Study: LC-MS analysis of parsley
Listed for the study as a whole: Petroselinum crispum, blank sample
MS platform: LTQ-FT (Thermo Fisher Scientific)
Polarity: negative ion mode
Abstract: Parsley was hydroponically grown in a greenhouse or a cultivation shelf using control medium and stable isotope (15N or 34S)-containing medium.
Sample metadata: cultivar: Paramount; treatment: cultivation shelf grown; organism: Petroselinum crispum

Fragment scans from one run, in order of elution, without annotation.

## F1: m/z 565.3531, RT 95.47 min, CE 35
211.1202 184
225.0127 177
268.8538 458
270.0727 521
271.0428 580
432.4057 180
451.5002 196
517.2045 269
519.4739 999
521.2704 180
529.6539 343
536.3796 206
547.3999 421
548.4742 207

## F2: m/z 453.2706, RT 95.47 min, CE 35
407.3719 999
435.1828 58

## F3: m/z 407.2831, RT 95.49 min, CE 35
343.4406 85
389.3470 999

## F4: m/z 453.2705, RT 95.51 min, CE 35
407.3488 999
435.0386 55

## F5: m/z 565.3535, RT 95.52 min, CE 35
269.0933 488
270.1309 218
271.2559 327
307.2365 363
311.9099 222
321.0709 236
437.4840 465
444.2372 251
485.4083 276
505.3328 396
509.2627 237
521.1121 333
536.1809 278
547.3967 999

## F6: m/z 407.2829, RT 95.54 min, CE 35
343.3766 70
389.3413 999

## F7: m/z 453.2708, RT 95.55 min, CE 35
407.4074 999
435.0788 47

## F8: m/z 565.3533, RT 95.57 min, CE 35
270.1851 694
272.9742 187
416.1108 179
433.1894 354
477.2512 378
519.3433 999
521.1652 477
521.7778 437
524.9891 381
529.4609 182
535.3958 308
547.4504 917
548.2076 295
549.4382 610

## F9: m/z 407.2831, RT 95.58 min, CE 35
343.3310 59
389.3195 999

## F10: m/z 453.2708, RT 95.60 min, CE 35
407.3357 999
435.1805 43

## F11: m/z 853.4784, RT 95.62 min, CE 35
585.6788 388
603.3150 292
635.2174 501
649.4208 264
729.6462 241
749.6561 254
757.6810 292
793.4346 411
798.1685 326
806.6380 931
807.6414 721
809.6483 370
821.4493 516
835.1369 999

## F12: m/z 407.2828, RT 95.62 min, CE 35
343.4000 91
389.3374 999

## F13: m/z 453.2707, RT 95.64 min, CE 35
407.3454 999
435.0734 46

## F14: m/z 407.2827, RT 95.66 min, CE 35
343.3350 58
389.3346 999

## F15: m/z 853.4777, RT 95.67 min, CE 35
523.5789 383
585.2809 278
671.3159 191
685.2597 185
711.3193 210
780.3654 416
803.2485 243
806.4108 555
807.2847 999
808.8458 642
809.6093 370
817.0873 917
825.1822 382
834.8136 331

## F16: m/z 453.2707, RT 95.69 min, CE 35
407.3456 999
435.1960 42

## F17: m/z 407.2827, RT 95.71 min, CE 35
343.4187 93
389.3388 999

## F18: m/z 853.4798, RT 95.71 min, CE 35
358.1921 147
498.3804 164
557.5807 124
601.3480 167
611.4908 145
685.7368 243
750.6252 125
753.3677 125
779.5670 120
795.7161 233
807.0675 999
808.0812 313
809.4225 445
834.6664 416

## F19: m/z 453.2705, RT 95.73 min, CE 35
407.3143 999
435.0296 67

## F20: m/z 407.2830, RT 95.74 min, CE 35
343.4262 74
389.3529 999

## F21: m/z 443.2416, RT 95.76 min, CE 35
233.0050 138
261.2559 300
277.2118 226
291.1198 305
335.2647 130
353.3638 288
369.4447 244
387.3762 999
389.2871 465
397.1956 132
399.4059 284
407.2597 259
410.3363 161
425.2014 700

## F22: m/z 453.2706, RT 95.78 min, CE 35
407.3325 999
435.0221 65

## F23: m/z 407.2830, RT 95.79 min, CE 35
343.3153 89
389.3324 999

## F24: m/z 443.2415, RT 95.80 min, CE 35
234.8946 106
242.8208 151
261.2048 157
291.1666 337
293.1386 125
307.0749 232
353.1338 157
355.2517 140
369.3728 261
387.3968 999
397.2419 192
399.3456 297
406.9193 119
425.2293 627

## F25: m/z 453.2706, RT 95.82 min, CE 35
407.3700 999
434.9952 47

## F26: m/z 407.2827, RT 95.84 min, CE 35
343.3330 68
389.3426 999

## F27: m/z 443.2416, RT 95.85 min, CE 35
257.2098 159
291.1236 198
292.9931 475
305.2973 163
353.2365 312
369.4274 645
387.4671 999
388.9162 230
397.2252 260
398.9105 199
401.2208 142
406.9297 365
425.0487 754
437.3678 173

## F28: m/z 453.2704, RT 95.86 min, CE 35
407.4312 999
435.0399 53

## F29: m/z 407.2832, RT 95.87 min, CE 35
343.3394 75
389.3514 999

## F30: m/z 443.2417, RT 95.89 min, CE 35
261.2473 551
290.9514 196
292.9246 999
297.6894 297
337.1708 207
353.1059 520
369.3252 442
389.3001 397
397.1489 268
399.2685 576
413.2561 198
415.2719 215
425.2542 752
429.2885 185

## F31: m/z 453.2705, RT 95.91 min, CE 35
407.3441 999
435.0553 50

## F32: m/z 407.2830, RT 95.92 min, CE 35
329.3422 32
343.3792 72
389.3410 999

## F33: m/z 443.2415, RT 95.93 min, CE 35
277.3137 188
291.1361 196
293.0750 219
313.1993 83
323.9697 94
353.4153 157
387.3311 999
389.3222 259
398.3728 141
399.2880 221
407.2748 265
413.0616 152
415.4401 197
425.3054 346

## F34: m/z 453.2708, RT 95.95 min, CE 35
407.4310 999
435.1880 51

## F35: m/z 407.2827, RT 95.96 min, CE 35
329.3065 30
343.3903 95
389.3368 999

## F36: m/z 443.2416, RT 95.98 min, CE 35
291.2902 150
292.9286 362
338.6923 113
353.3832 138
366.9097 172
375.2104 193
385.2971 113
387.3297 999
389.1724 413
397.1252 366
407.1587 294
413.3488 226
425.1583 534
437.1156 115

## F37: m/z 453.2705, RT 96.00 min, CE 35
407.3545 999
435.0702 51

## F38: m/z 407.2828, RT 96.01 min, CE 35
343.4057 93
389.3225 999

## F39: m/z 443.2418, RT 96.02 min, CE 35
293.1086 409
353.3623 645
355.3137 260
367.1972 126
374.1357 166
381.4070 202
387.3885 999
388.4712 199
397.0255 206
400.4345 122
406.2756 117
420.8047 185
425.0899 647
437.2933 184

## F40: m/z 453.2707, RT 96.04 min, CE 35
407.3569 999
434.9922 41

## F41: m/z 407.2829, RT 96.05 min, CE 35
343.3886 96
389.3539 999

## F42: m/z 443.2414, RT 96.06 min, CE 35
255.2126 84
277.2594 66
293.1568 229
324.0674 145
337.2592 293
353.3476 230
381.4155 174
387.4323 999
389.3474 163
390.0105 72
396.9325 147
407.3777 185
425.1969 598
427.9579 72

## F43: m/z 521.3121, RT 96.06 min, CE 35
175.0820 54
361.3229 173
429.4288 677
447.3407 999
467.4272 119
477.4013 34
503.5381 119
504.6019 36
505.3438 41

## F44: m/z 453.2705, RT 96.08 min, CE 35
407.3082 999

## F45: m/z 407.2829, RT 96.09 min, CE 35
343.3338 81
389.3089 999

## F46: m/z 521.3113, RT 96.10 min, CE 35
175.0038 40
429.3378 721
447.3445 999
467.4844 76
502.4707 48
503.4240 81
505.5394 51

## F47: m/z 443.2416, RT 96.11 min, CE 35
237.2111 232
259.2440 233
293.0076 263
305.2982 201
337.3473 263
343.3446 303
353.2050 481
371.3269 297
389.2997 851
396.9902 240
399.2978 659
400.4734 287
407.4662 350
425.4140 999

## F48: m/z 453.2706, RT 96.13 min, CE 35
407.3252 999
435.2422 47

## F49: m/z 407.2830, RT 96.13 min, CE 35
343.3369 91
389.3555 999

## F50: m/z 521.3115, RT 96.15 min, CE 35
175.0323 51
361.4205 175
429.4256 628
447.4438 999
467.3178 52
502.7374 51
503.5275 75
505.5446 38

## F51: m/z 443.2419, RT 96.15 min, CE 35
293.0685 200
299.1978 181
343.3994 132
353.2338 202
355.3596 163
371.3513 378
387.4211 999
388.2152 385
389.3426 354
397.0516 158
399.3193 620
407.4322 616
413.3020 175
425.1355 907

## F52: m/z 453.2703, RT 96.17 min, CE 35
407.3246 999
435.2667 33

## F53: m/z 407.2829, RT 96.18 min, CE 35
329.3979 33
343.3267 72
389.3392 999

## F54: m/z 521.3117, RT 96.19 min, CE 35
175.0191 30
361.3752 135
429.3479 679
447.4395 999
467.4454 80
477.4752 33
502.5525 51
503.4642 165
506.4191 50

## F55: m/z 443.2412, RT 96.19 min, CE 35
277.2975 105
293.0119 215
337.4051 133
353.1859 293
371.1472 179
385.9826 190
387.4524 999
389.3182 177
397.1149 270
399.0381 331
407.0142 263
425.1758 671
426.0824 104
439.3128 103

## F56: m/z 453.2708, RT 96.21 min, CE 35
407.3468 999
435.1772 36

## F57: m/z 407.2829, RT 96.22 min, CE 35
343.3168 90
389.3381 999

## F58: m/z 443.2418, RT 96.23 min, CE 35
191.0764 163
229.1132 142
276.8703 188
292.9617 143
353.3379 392
355.2273 190
387.4309 999
388.3491 311
389.2746 248
397.3154 315
399.3997 350
407.3934 336
424.3523 268
425.2764 543

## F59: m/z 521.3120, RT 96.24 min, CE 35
361.3768 114
429.4130 524
447.4276 999
467.3505 111
477.4508 46
503.2993 103
504.4790 47
505.4943 63

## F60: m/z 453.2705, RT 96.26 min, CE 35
407.4342 999

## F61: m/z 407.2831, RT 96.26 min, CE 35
343.3337 78
389.3506 999

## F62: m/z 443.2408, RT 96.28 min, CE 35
259.2574 262
293.0190 191
323.9196 183
357.1844 136
369.3479 185
374.1418 132
379.4271 153
387.3181 999
388.2086 109
397.6571 424
398.9302 313
407.3078 513
413.2646 278
425.3771 737

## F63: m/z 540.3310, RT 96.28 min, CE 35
480.4156 999
494.3064 49
496.3080 33
521.6161 32
522.3253 31

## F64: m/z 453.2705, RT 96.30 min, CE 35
407.3628 999
435.0993 59

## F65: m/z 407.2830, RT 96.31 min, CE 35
343.3909 82
389.3443 999

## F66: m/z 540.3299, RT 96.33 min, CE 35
465.2066 54
480.3967 999
494.3491 123
495.3861 55
497.2760 41
521.3869 48
522.8746 105

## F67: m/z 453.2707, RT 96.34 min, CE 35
407.4232 999
435.3389 49

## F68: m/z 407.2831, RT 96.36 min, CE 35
343.3898 82
389.3269 999

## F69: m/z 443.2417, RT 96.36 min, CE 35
255.2606 173
271.1006 140
335.2764 136
337.2307 133
353.3903 529
375.1082 141
387.3689 999
388.2784 145
389.3089 233
397.2713 328
399.2624 207
407.4375 171
425.0174 575
425.6636 317

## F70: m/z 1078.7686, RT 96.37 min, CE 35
473.1950 42
748.4291 158
749.6404 345
750.6176 999
996.1737 30
1018.3398 36
1062.5361 108

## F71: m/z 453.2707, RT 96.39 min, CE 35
407.4182 999
435.1180 56

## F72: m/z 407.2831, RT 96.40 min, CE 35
343.3118 94
389.3369 999

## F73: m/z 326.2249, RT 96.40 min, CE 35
134.9300 999
135.9330 42
173.9875 293
174.9976 123
182.9686 211
184.0334 122
185.0942 54
189.0846 203
198.0848 48
242.2066 258
257.2916 244
258.3222 56
307.2385 63
308.3582 123

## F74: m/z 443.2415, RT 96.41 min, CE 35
179.2171 96
237.2353 109
243.2474 68
293.0779 180
353.3250 202
355.2076 74
381.0899 138
387.3753 999
388.3970 154
389.4135 144
397.2166 294
399.3432 461
407.4139 119
425.0354 468

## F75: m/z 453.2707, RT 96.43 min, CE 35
407.3800 999
435.2015 42

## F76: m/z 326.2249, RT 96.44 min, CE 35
106.9966 56
134.9526 999
174.0337 243
175.0702 169
182.9432 202
183.9776 159
189.0757 273
199.0370 40
242.1347 275
257.2516 317
258.2760 74
307.2455 42
308.2591 49
311.3229 51

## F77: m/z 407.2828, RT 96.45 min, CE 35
343.3531 76
389.3321 999

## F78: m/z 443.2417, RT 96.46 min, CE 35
242.9109 216
293.0821 291
335.3265 117
337.1884 143
353.4195 656
371.2088 446
387.4576 999
389.4001 254
398.3448 161
399.3678 806
407.3067 449
424.7901 389
425.4015 410
437.4183 114

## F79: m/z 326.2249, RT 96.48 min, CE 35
107.0329 58
134.9731 999
174.1223 287
175.1373 127
183.0164 132
184.1048 119
185.0373 68
189.1938 193
197.1452 41
239.2525 67
242.1044 279
257.2361 350
298.3321 74
308.3016 57

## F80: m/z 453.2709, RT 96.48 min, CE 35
407.4206 999
435.2423 51

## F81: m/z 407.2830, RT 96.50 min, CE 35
343.3225 77
389.3533 999

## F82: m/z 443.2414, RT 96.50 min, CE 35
164.9523 128
241.1556 143
277.1583 96
292.9338 368
312.9719 97
353.4282 296
381.2358 117
387.3112 999
389.3784 290
397.3635 242
399.2970 711
407.2627 572
415.4753 104
424.8043 801

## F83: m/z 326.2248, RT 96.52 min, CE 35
134.9540 999
173.9592 236
175.0190 138
182.9730 152
184.0586 120
189.1177 176
239.1128 45
242.0782 285
257.1622 318
258.2142 49
307.2372 50
308.2907 87

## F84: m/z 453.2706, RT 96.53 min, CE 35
407.3556 999
435.0393 55

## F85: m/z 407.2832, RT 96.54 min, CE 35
343.3507 65
389.3370 999

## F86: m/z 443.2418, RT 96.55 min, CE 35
134.9083 166
277.0516 286
293.2109 150
313.0198 151
353.3678 234
355.1837 127
387.4128 999
389.3025 356
396.9394 136
399.1935 468
407.2564 608
414.4640 134
415.5042 126
425.3219 700

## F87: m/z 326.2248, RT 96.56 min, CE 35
106.9880 39
135.0525 999
159.9980 34
174.0043 270
174.9982 136
183.0793 156
183.9557 70
185.0257 35
189.1658 173
239.2130 32
242.2183 295
257.1286 321
258.2520 61
298.1708 59

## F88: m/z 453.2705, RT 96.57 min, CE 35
407.3184 999
435.3521 41

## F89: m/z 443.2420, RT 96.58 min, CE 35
293.2289 174
295.3418 109
313.3523 124
340.8937 121
352.8861 208
374.0689 101
381.2350 179
382.3611 119
387.3388 999
389.3473 305
399.2717 365
407.4058 464
413.4522 197
425.4728 406

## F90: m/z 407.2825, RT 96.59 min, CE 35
343.4286 41
389.3614 999

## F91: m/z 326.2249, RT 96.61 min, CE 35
135.0537 999
174.0187 301
175.0018 99
183.0213 137
184.0282 42
185.0490 48
189.1055 159
239.2155 37
242.1355 227
257.1258 281
258.2657 56
307.3070 51
308.2817 63
311.1902 38
